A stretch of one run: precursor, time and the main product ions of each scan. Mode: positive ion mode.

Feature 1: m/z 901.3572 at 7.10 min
m/e:
616.1807 617.1826 618.1765 899.3676 614.1929 901.3453 270.1876 271.1847 557.1718 619.1885 615.1954 272.1953 656.1754 226.9498
Height:
100 59 21 18 14 13 13 10 8 8 7 7 6 5

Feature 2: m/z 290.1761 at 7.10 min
m/e:
288.1962 159.0670 172.0783 162.0573
Height:
100 34 13 11

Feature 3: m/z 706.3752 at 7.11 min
m/e:
437.1967 438.1991 678.1558 439.2043 679.1625 303.1300
Height:
100 25 11 9 5 4

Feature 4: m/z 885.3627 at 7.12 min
m/e:
616.1844 617.1851 885.3619 618.1866 614.1864 557.1684
Height:
100 48 17 8 7 4

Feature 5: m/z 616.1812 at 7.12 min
m/e:
616.1813 557.1685 558.1703 614.1876 559.1690 498.1566 555.1790 499.1575 543.1523 342.2500 544.1516 556.1640
Height:
100 68 23 12 8 7 5 3 3 3 2 2

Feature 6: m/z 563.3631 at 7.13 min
m/e:
294.1854 292.1693 295.1882 293.1707 272.2007 310.1770 185.0885 273.2041 563.3569 312.1924
Height:
100 62 19 13 6 5 4 3 3 3

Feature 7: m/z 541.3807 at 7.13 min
m/e:
272.2066 270.1898 273.2074 271.1913 272.7469 270.7272
Height:
100 100 70 51 8 3

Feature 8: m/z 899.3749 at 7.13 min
m/e:
616.1830 617.1851 899.3764 270.1883 272.2020 618.1861 271.1866 521.1430 656.1704 657.1751 557.1721 614.1897 294.1804 885.3611
Height:
100 50 18 15 14 12 10 10 9 8 7 6 6 6

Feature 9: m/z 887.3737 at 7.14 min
m/e:
616.1821 617.1830 887.3741 618.1860 885.3599 614.1838 557.1661 615.1865
Height:
100 56 21 10 7 7 5 3

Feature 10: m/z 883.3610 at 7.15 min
m/e:
616.1817 617.1822 614.1833 615.1884 557.1655
Height:
100 18 10 4 3

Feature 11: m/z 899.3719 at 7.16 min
m/e:
616.1763 617.1862 272.1994 899.3716 270.1863 656.1667 614.1816 521.1441 657.1693 618.1822 557.1614 613.1771 594.1725 292.1727
Height:
100 53 30 16 14 10 10 9 8 8 7 6 5 5

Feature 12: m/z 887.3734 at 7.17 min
m/e:
616.1813 617.1827 887.3738 618.1845 885.3582 614.1828 557.1655
Height:
100 53 20 10 7 5 5

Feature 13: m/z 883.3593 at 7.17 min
m/e:
616.1807 617.1816 614.1832 615.1865 557.1642
Height:
100 19 8 3 3

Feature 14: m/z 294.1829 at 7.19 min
m/e:
294.1831 292.1666 172.0783 184.0764 173.0798 159.0712 185.0777
Height:
100 13 7 7 6 5 5

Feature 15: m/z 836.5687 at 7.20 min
m/e:
294.1830 565.3761 295.1858 292.1676 566.3793 563.3575 564.3621 296.1887 293.1689 567.3843
Height:
100 30 20 12 11 9 7 5 4 3

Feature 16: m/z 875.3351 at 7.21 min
m/e:
616.1786 617.1800 875.3430 618.1860 614.1754 619.1949 557.1589 873.3021 619.1599
Height:
100 48 11 9 8 6 5 4 4

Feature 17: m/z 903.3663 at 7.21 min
m/e:
616.1780 617.1840 903.3719 618.1846 901.3651 900.3729 614.1795 272.2006 557.1655 615.1803 619.1960 656.1828 887.3864
Height:
100 56 27 11 7 6 6 6 6 5 4 4 4

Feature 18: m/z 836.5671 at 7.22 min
m/e:
294.1837 565.3758 295.1871 566.3798 292.1679 563.3577 564.3680 312.1939 293.1705
Height:
100 26 18 14 11 10 5 4 4

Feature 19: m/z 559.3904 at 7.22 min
m/e:
272.2014 288.1964 273.2050 289.1985 270.1849 285.2052 284.2003 292.1674 271.1877
Height:
100 57 20 15 15 7 6 5 5

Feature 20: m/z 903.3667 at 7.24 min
m/e:
616.1790 617.1826 903.3682 618.1848 614.1810 901.3715 557.1652
Height:
100 44 36 10 8 4 4

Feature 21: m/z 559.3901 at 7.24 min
m/e:
272.2028 288.1972 273.2050 289.1996 270.1859 271.1893
Height:
100 81 17 14 13 3

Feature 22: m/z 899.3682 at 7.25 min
m/e:
616.1801 617.1794 614.1821 615.1856 557.1640
Height:
100 20 11 5 3

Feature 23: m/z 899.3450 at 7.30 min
m/e:
616.1795 617.1816 614.1806 557.1644 615.1880
Height:
100 15 14 4 4

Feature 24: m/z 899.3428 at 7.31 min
m/e:
616.1768 617.1796 614.1799 557.1628 615.1823
Height:
100 17 13 4 4

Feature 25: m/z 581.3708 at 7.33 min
m/e:
296.2000 288.1955 297.2025 294.1815 289.1981 310.1780 290.2011 159.0653 158.9637 292.1656 172.0781 272.2019 198.0970 312.1957
Height:
100 53 17 14 14 13 5 5 4 4 4 4 3 3

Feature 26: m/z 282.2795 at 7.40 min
m/e:
159.0688 184.0763 210.0912 196.0760 183.0681 282.2768 211.0997 185.0831 172.0748 198.0922 160.0741 224.1069 197.0819 212.1076
Height:
100 79 75 49 42 41 31 25 22 21 16 16 16 15

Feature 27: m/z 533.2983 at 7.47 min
m/e:
260.1635 533.2966 261.1665 515.2852 272.2023 274.1773 146.0588 516.2877 262.9216 175.0639 256.1294 244.1638 273.2046 194.9320
Height:
100 48 20 16 15 15 14 14 12 11 8 7 7 6

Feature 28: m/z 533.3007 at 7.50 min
m/e:
260.1640 533.2966 515.2881 272.2021 274.1823 261.1677 516.2859 330.9106 256.1330 200.0694 275.1876 226.9517 146.0557 194.9374
Height:
100 43 18 16 15 14 12 11 9 7 7 7 7 6

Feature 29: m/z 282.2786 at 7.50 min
m/e:
184.0771 185.0824 159.0677 198.0908 172.0756 183.0658 199.0945 210.0907 168.0821 160.0730 173.0852 200.1086
Height:
100 75 57 55 53 22 22 21 15 14 14 12

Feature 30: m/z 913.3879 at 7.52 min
m/e:
616.1825 617.1846 913.3841 320.1988 618.1887 617.4055 614.1927 557.1669 321.2036 911.3804 318.1833 558.1727 615.1837 618.4127
Height:
100 59 30 22 13 10 10 9 8 7 6 5 5 4

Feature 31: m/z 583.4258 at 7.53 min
m/e:
298.2188 286.2186 299.2216 284.2018 287.2219 296.2021 300.2240 285.2060 288.2191
Height:
100 68 25 17 13 6 5 4 3

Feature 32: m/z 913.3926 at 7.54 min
m/e:
320.2013 616.1813 617.4118 321.2049 617.1860 618.4137 913.3920 619.4166 614.1829 618.1851 338.2091
Height:
100 54 46 29 20 17 14 5 4 4 3

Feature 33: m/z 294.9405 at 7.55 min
m/e:
159.0705 172.0784 184.0775 173.0855 160.0770 186.0931 185.0854 198.0927 158.0613 200.1087 199.1005
Height:
100 89 20 17 11 10 9 6 5 3 3

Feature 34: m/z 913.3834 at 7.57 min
m/e:
320.1993 616.1767 617.4093 617.1802 618.4094 321.1992 913.3893 618.1746 557.1616 619.4146
Height:
100 49 36 17 15 15 11 4 3 3

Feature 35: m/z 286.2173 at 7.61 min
m/e:
286.2181 284.2023 159.0687 184.0765 172.0767 185.0829 160.0745 186.0901 173.0844 198.0921 168.0818 174.0877
Height:
100 32 15 10 9 7 3 3 3 2 1 1

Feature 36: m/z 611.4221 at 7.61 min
m/e:
298.2185 314.2132 299.2208 315.2157 296.2019
Height:
100 88 22 16 4

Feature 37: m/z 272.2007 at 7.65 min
m/e:
272.2014 159.0677 270.1854 175.0624 172.0762 184.0751 186.0541 146.0602 188.0694 185.0821 186.0916 160.0730 173.0832 187.0664
Height:
100 28 26 19 11 9 6 4 4 4 3 3 2 2

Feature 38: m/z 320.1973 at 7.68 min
m/e:
320.1973 159.0685 178.0511 172.0760
Height:
100 8 7 7

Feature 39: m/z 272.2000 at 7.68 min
m/e:
272.1997 159.0679 270.1837 175.0614 172.0748 184.0737 173.0816 185.0814 186.0892 186.0521 168.0777 200.1033 146.0572 160.0750
Height:
100 22 19 16 8 7 5 4 3 2 2 2 2 2

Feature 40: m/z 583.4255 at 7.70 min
m/e:
298.2174 286.2168 299.2199 284.2007 287.2195 296.1998
Height:
100 37 18 8 7 3

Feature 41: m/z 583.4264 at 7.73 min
m/e:
298.2177 286.2184 299.2204 284.2018 287.2209 296.2025 288.1952
Height:
100 33 25 8 8 5 4

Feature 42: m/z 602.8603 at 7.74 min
m/e:
314.2124 315.2138 298.2166 299.2213 320.2012 302.2102 300.2278 262.9187 287.2261 314.2521 308.1945 398.8981 288.1969 286.2191
Height:
100 43 26 17 12 10 10 9 7 7 7 7 6 6

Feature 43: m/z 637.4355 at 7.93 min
m/e:
324.2322 314.2118 315.2162 325.2370 312.2317 313.2362 316.2149 326.2391 346.2127 172.0773 347.2186
Height:
100 70 29 18 11 8 7 5 5 4 4

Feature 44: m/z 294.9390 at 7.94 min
m/e:
159.0686 184.0760 198.0909 210.0922 172.0758 186.0936 183.0685 211.0983 158.9641 160.0725 196.0756 200.1068 182.0935 158.0611
Height:
100 45 29 28 26 18 14 14 13 12 10 9 8 7

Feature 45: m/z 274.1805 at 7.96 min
m/e:
274.1801 272.1992 175.0620 159.0678 176.0652 172.0773 188.0696 173.0802 146.0645 160.0691 272.1544 147.0742
Height:
100 77 30 17 10 9 8 6 6 5 5 4

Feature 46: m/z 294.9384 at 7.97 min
m/e:
159.0677 158.9644 210.0922 185.0843 184.0765 172.0753 183.0678 211.0966 198.0896 160.0778 186.0865 197.0885
Height:
100 55 26 23 22 20 16 16 14 12 9 9

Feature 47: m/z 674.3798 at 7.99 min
m/e:
674.3807 315.1048 381.2614 527.3175 211.1313 333.1164 503.2424 316.1079 382.2678 528.3215 504.2536 169.0504 383.2678 172.1421
Height:
100 69 61 24 19 15 15 12 12 11 11 11 6 5

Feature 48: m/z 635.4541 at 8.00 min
m/e:
324.2315 312.2318 325.2342 313.2360 326.2394 322.2186 314.2133 352.1870
Height:
100 95 30 18 7 7 3 3

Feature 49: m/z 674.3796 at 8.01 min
m/e:
674.3774 315.1056 381.2605 527.3162 211.1318 503.2473 382.2633 333.1145 357.1885 316.1083 169.0464 504.2398 361.2849 528.3242
Height:
100 77 49 26 25 17 16 14 10 8 8 7 6 5

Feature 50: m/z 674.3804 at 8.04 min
m/e:
674.3815 315.1073 381.2619 211.1308 503.2480 382.2625 527.3198 333.1136 362.2898 316.1069 528.3179 357.1855 361.2816 169.0476
Height:
100 71 43 26 22 20 18 12 8 7 6 5 5 5

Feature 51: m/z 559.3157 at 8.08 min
m/e:
298.2161 300.2307 299.2181 301.2355 559.3176 260.1607 288.1901 272.2095 159.0659 302.2336 261.1641 286.1774 312.1886 258.1449
Height:
100 73 27 23 15 14 7 5 5 4 4 4 4 3

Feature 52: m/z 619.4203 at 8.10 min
m/e:
322.2130 300.2311 324.2315 320.1970 323.2171 298.2170 301.2354 317.2293 321.2009 316.2259 302.2460
Height:
100 23 23 17 14 10 9 9 7 6 4

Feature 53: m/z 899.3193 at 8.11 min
m/e:
300.2313 301.2338 298.2165 696.3521 525.2292 695.3450 302.2393 599.4404 526.2269 785.3373
Height:
100 18 13 8 7 4 4 4 3 3

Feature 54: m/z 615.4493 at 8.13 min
m/e:
300.2318 316.2263 301.2346 317.2280 298.2156 299.2182
Height:
100 71 25 13 11 4

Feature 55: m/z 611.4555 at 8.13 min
m/e:
300.2317 316.2265 298.2154 312.2314 301.2338 313.2373 299.2198 317.2306
Height:
100 53 24 18 8 6 5 3

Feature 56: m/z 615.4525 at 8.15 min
m/e:
300.2337 316.2280 301.2355 317.2311 298.2166
Height:
100 70 21 14 13

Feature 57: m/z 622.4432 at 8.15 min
m/e:
322.2161 324.2318 323.2173 300.2328 325.2335 298.2166 301.2337 622.4415 320.2000 321.1974
Height:
100 35 24 23 7 7 6 5 5 4

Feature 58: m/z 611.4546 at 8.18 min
m/e:
300.2341 316.2292 298.2188 312.2348 301.2385 313.2357 299.2225 314.2122 317.2305 322.2168
Height:
100 46 22 19 8 7 6 5 3 3

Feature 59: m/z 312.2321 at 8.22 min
m/e:
312.2328 175.0628 174.0535 159.0681 188.0732 172.0741 146.0632 186.0888 176.0655 158.0625 310.1788 186.0519 310.2138 200.0701
Height:
100 59 18 15 15 13 13 12 12 9 9 8 8 7

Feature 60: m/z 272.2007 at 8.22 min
m/e:
272.2000 270.1851 175.0622 159.0715 160.0733 172.0764 186.0875 184.0747 186.0539 176.0626 147.0661
Height:
100 24 18 15 9 9 8 8 6 5 4

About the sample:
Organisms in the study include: Pseudomonas, Stenotrophomonas, Achromobacter
Acquired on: maXis
Health: cystic fibrosis lung isolate
Material: bacterial culture
Dataset: MicrobialIsolates CFlungs
Repository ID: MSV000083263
